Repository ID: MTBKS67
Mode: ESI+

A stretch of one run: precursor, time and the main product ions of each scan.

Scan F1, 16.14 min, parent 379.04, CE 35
310.01: 27.7
311.00: 100.0

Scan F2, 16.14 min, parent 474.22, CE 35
148.24: 7.1
162.93: 17.5
213.28: 5.8
214.30: 5.4
231.05: 7.3
241.03: 6.1
245.18: 6.0
259.06: 7.1
261.20: 15.2
262.21: 12.5
294.21: 8.7
294.94: 100.0
308.28: 8.5
309.24: 5.7
312.30: 31.5
324.73: 50.8
326.21: 44.9
327.14: 77.0
332.08: 4.3
385.20: 5.0
392.50: 7.1
399.08: 4.9
455.74: 30.6
456.41: 41.8
457.15: 16.6
464.64: 5.1

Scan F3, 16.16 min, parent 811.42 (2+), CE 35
666.09: 14.3
666.92: 5.2
679.90: 19.7
680.55: 50.7
722.75: 13.5
723.48: 4.8
728.09: 6.5
736.76: 100.0
737.46: 28.0
788.42: 24.6
793.65: 13.6
995.42: 5.2
1066.44: 7.7
1164.63: 12.3
1165.54: 19.1
1166.60: 5.6
1221.77: 4.6
1222.53: 9.7

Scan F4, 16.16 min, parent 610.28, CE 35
195.14: 17.3
196.12: 5.8
236.16: 8.6
237.18: 4.4
365.10: 10.8
366.18: 11.3
368.23: 9.3
369.26: 10.2
397.21: 74.1
398.27: 100.0
436.10: 10.5
437.20: 10.1
448.22: 78.4
449.23: 81.6
577.39: 15.4
578.23: 32.9

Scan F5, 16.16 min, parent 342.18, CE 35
117.26: 17.5
162.35: 10.2
163.00: 68.0
245.15: 5.3
274.07: 14.0
323.20: 6.9
324.63: 100.0

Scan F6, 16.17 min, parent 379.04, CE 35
309.97: 31.5
310.97: 100.0

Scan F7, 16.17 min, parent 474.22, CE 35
163.10: 9.4
196.22: 4.9
197.34: 4.3
213.12: 5.8
214.25: 8.4
245.15: 16.3
258.76: 4.8
261.19: 19.7
262.09: 14.2
294.81: 39.9
312.26: 55.1
323.52: 4.7
324.30: 10.7
325.04: 10.2
326.11: 45.3
327.22: 100.0
359.36: 4.1
374.53: 4.4
428.25: 8.2
433.14: 6.0
448.69: 8.0
456.20: 52.4
458.08: 5.4

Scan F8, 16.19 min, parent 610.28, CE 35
195.18: 15.0
196.18: 6.4
236.23: 5.8
237.27: 5.5
365.07: 6.6
366.19: 12.2
368.12: 6.0
369.25: 10.0
397.17: 48.8
398.27: 92.0
436.18: 6.8
437.19: 13.0
448.27: 63.3
449.18: 100.0
578.34: 35.1
592.15: 4.3

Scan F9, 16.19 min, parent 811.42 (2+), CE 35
308.32: 5.5
666.14: 12.1
666.91: 5.2
679.77: 8.9
680.48: 62.0
722.66: 14.1
723.48: 5.1
728.11: 9.3
736.74: 100.0
737.35: 39.9
737.99: 5.3
788.47: 28.1
793.50: 8.9
794.44: 4.5
995.47: 4.4
1065.63: 4.3
1066.55: 7.1
1164.56: 12.2
1165.51: 19.7
1166.64: 4.4
1222.55: 10.3

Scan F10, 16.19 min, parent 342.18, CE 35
117.27: 18.0
162.39: 9.8
163.02: 59.3
245.21: 7.9
274.12: 16.5
323.26: 11.3
324.57: 100.0
332.92: 4.1

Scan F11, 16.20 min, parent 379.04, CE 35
309.95: 32.4
310.94: 100.0

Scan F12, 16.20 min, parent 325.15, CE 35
268.17: 100.0
269.23: 46.0

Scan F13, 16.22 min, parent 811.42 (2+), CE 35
665.76: 4.2
666.36: 10.5
667.04: 4.2
680.21: 56.7
681.06: 19.5
723.00: 19.0
728.12: 6.6
736.75: 100.0
737.56: 29.4
788.51: 22.7
793.36: 5.0
794.13: 7.0
1065.56: 4.1
1066.49: 5.6
1164.41: 7.9
1165.47: 21.2
1166.53: 9.5
1222.50: 8.3

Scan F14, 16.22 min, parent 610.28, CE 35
195.11: 15.2
196.14: 7.1
236.24: 7.0
365.18: 5.4
366.15: 12.2
368.19: 7.6
369.30: 9.5
397.22: 48.6
398.21: 96.8
436.11: 7.9
437.19: 12.2
448.15: 49.9
449.18: 100.0
577.20: 4.9
578.31: 31.7
593.31: 4.7

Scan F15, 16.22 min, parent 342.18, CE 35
117.22: 17.8
162.93: 93.4
245.18: 9.2
274.11: 13.4
323.27: 13.3
324.67: 100.0
332.97: 6.9

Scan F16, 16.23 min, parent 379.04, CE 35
310.01: 32.8
311.04: 100.0

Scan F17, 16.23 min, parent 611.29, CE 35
195.20: 11.0
196.12: 9.4
197.23: 5.4
225.24: 4.0
236.19: 6.6
237.24: 7.1
365.37: 4.9
366.31: 8.2
367.32: 8.0
368.45: 7.9
369.19: 9.7
370.18: 6.8
397.27: 49.4
398.26: 62.0
399.25: 96.9
436.12: 6.3
437.07: 8.9
438.23: 12.3
448.16: 22.0
449.28: 90.7
450.20: 100.0
579.19: 57.8
593.24: 8.3
594.32: 7.1

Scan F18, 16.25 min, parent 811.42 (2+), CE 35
666.26: 9.8
680.34: 52.5
722.74: 11.2
728.03: 5.2
736.91: 100.0
788.30: 13.9
788.93: 5.9
793.71: 10.0
1066.53: 7.1
1164.56: 5.9
1165.57: 16.9
1166.65: 6.6
1222.53: 6.7

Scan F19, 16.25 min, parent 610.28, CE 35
195.14: 15.6
196.24: 6.2
236.28: 5.6
365.17: 7.9
366.29: 13.2
368.16: 7.5
369.15: 11.2
397.23: 58.0
398.19: 94.2
436.15: 8.2
437.03: 13.9
448.21: 51.7
449.21: 100.0
578.22: 39.3
592.24: 5.6
593.29: 5.3

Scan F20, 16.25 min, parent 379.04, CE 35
310.01: 33.5
310.99: 100.0

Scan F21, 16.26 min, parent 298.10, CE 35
136.18: 100.0
163.12: 6.0

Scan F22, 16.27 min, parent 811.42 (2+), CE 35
665.95: 6.9
666.58: 14.3
680.21: 64.7
680.88: 18.4
722.91: 19.8
727.98: 7.6
736.77: 100.0
737.50: 30.4
788.45: 22.9
793.58: 17.1
995.47: 5.7
1065.52: 4.0
1066.59: 9.5
1164.47: 9.7
1165.46: 21.1
1166.59: 5.1
1221.59: 5.4
1222.60: 8.1

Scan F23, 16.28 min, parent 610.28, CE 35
195.13: 17.8
196.19: 7.3
236.16: 9.5
365.22: 6.5
366.19: 10.9
368.17: 7.0
369.26: 9.5
397.25: 57.2
398.21: 90.7
436.25: 9.8
437.16: 11.2
448.23: 66.0
449.21: 100.0
577.44: 12.6
578.37: 32.7
592.08: 5.4

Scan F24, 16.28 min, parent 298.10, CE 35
136.17: 100.0
163.19: 5.8

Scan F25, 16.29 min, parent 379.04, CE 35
310.16: 51.9
311.00: 100.0

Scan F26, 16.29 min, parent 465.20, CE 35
201.22: 6.2
219.17: 8.7
348.15: 13.3
429.12: 12.8
447.18: 100.0

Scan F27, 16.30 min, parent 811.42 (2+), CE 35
666.23: 14.6
666.90: 5.8
680.25: 52.1
681.05: 15.5
722.80: 17.4
723.52: 4.6
727.90: 8.2
736.81: 100.0
737.56: 36.9
788.19: 14.5
789.00: 7.3
793.55: 10.7
995.61: 4.3
1066.45: 9.5
1164.45: 6.2
1165.51: 19.4
1166.53: 6.3
1222.04: 6.0
1222.74: 7.6

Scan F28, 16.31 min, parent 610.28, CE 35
195.17: 14.8
196.19: 5.2
236.14: 6.8
365.15: 6.9
366.18: 12.7
368.13: 5.6
369.26: 8.4
397.20: 56.2
398.22: 100.0
436.13: 8.2
437.25: 11.5
448.20: 50.3
449.18: 88.6
577.45: 4.7
578.27: 34.4

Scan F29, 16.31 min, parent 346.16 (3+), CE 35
298.03: 7.0
307.29: 5.7
313.27: 4.9
319.38: 5.2
325.05: 4.3
330.99: 38.9
410.79: 4.9
437.38: 5.6
446.35: 18.6
460.13: 20.1
460.79: 8.7
469.35: 100.0

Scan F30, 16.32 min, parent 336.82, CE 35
288.73: 11.9
297.90: 12.1
303.95: 9.8
309.81: 10.1
315.54: 15.5
318.88: 4.8
321.65: 100.0
